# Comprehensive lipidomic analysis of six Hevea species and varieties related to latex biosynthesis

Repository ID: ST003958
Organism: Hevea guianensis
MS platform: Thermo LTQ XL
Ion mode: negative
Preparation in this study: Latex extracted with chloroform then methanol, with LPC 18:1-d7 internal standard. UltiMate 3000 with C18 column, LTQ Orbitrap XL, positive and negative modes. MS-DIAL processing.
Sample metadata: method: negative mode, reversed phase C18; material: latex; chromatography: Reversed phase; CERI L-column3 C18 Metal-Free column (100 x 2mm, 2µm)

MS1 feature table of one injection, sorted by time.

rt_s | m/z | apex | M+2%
1954 | 311.0 | 2.1e3 | -
1957 | 642.1 | 3.7e3 | -
1959 | 249.1 | 1.4e4 | -
1963 | 1262.7 | 2.1e3 | -
1968 | 210.9 | 1.8e3 | -
1975 | 242.9 | 2.8e3 | -
1977 | 501.1 | 5.0e3 | -
1978 | 434.9 | 3.0e3 | -
1978 | 544.0 | 2.0e3 | -
1978 | 880.4 | 1.9e3 | -
1980 | 249.1 | 1.5e4 | -
1982 | 543.0 | 5.1e3 | -
1985 | 501.1 | 5.0e3 | -
1985 | 242.9 | 2.6e3 | -
1986 | 250.2 | 2.9e3 | -
1986 | 434.9 | 2.8e3 | -
1989 | 1262.7 | 2.4e3 | -
1989 | 321.9 | 3.4e3 | -
1992 | 249.1 | 1.4e4 | -
1992 | 210.9 | 2.1e3 | -
1996 | 304.9 | 1.1e4 | -
1996 | 214.9 | 3.4e3 | -
1997 | 1122.3 | 3.7e3 | -
1998 | 641.1 | 1.0e4 | -
2003 | 1146.0 | 2.8e3 | -
2008 | 321.9 | 3.3e3 | -
2008 | 210.9 | 2.3e3 | -
2010 | 234.2 | 1.9e3 | -
2012 | 1146.0 | 2.4e3 | -
2018 | 249.1 | 1.4e4 | -
2023 | 214.9 | 3.1e3 | -
2027 | 544.1 | 2.7e3 | -
2030 | 1262.7 | 2.0e3 | -
2031 | 249.1 | 1.3e4 | -
2037 | 210.9 | 3.6e3 | -
2043 | 880.4 | 2.4e3 | -
2047 | 214.9 | 3.7e3 | -
2049 | 1190.6 | 2.1e3 | -
2050 | 543.1 | 7.8e3 | -
2050 | 1163.1 | 2.1e3 | -
2060 | 1262.7 | 2.4e3 | -
2063 | 249.1 | 1.5e4 | -
2063 | 501.1 | 3.9e3 | -
2064 | 1146.0 | 2.5e3 | -
2066 | 210.9 | 3.2e3 | -
2071 | 250.1 | 2.3e3 | -
2074 | 250.2 | 2.1e3 | -
2075 | 1262.7 | 2.4e3 | -
2076 | 210.9 | 2.9e3 | -
2080 | 249.1 | 1.4e4 | -
2086 | 250.1 | 2.1e3 | -
2092 | 250.1 | 1.8e3 | -
2093 | 1146.0 | 2.2e3 | -
